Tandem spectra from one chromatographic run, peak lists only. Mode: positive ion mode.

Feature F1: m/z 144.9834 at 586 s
strong (>30%): 121.965
medium (5-30%): 103.953 131.957

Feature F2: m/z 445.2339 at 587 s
strong (>30%): 445.240 443.336
medium (5-30%): 234.065 179.060 167.076 259.020 233.058 163.078 439.981 260.004 132.089 234.151 443.239 337.062 389.170 345.171
weak (<5%): 390.130

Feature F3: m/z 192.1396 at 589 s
strong (>30%): 192.141
medium (5-30%): 122.097 105.045

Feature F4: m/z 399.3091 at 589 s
strong (>30%): 399.305
medium (5-30%): 125.119 337.077 214.222 110.101 226.980 163.132 233.075 337.100 156.071 384.341 313.250 356.115

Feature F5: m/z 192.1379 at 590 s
strong (>30%): 192.135 105.068 122.089
medium (5-30%): 175.065 183.211

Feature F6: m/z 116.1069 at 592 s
strong (>30%): 116.108

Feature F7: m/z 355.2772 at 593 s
strong (>30%): 355.282
medium (5-30%): 353.355 168.080 222.052 97.053 353.257 180.917 231.087 170.114 217.081 313.034
weak (<5%): 353.328

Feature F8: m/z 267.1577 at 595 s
strong (>30%): 267.156
medium (5-30%): 209.085

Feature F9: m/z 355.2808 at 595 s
strong (>30%): 207.133 353.206 170.036 217.072 287.166 217.095 351.792 353.258 353.085

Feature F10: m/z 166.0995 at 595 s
strong (>30%): 166.098 124.090 125.084
medium (5-30%): 150.060

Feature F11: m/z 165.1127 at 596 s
strong (>30%): 165.111
medium (5-30%): 124.092 142.973 149.085
weak (<5%): 148.092

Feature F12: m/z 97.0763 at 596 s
strong (>30%): 97.078

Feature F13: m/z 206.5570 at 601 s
strong (>30%): 105.032 162.008
medium (5-30%): 84.961 144.007 159.966 177.008 198.910 81.028 182.992 185.029 146.973 204.978 143.966 201.980 199.007 197.014 200.976 196.937
weak (<5%): 195.124 129.080

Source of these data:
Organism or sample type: Homo sapiens
MS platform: maXis
Run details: material: skin swab; clinical group: deceased; treatment: decomposition of donor body outdoors; method: reverse phase C18, positive ESI, maXis II; extract: 80% methanol
Title: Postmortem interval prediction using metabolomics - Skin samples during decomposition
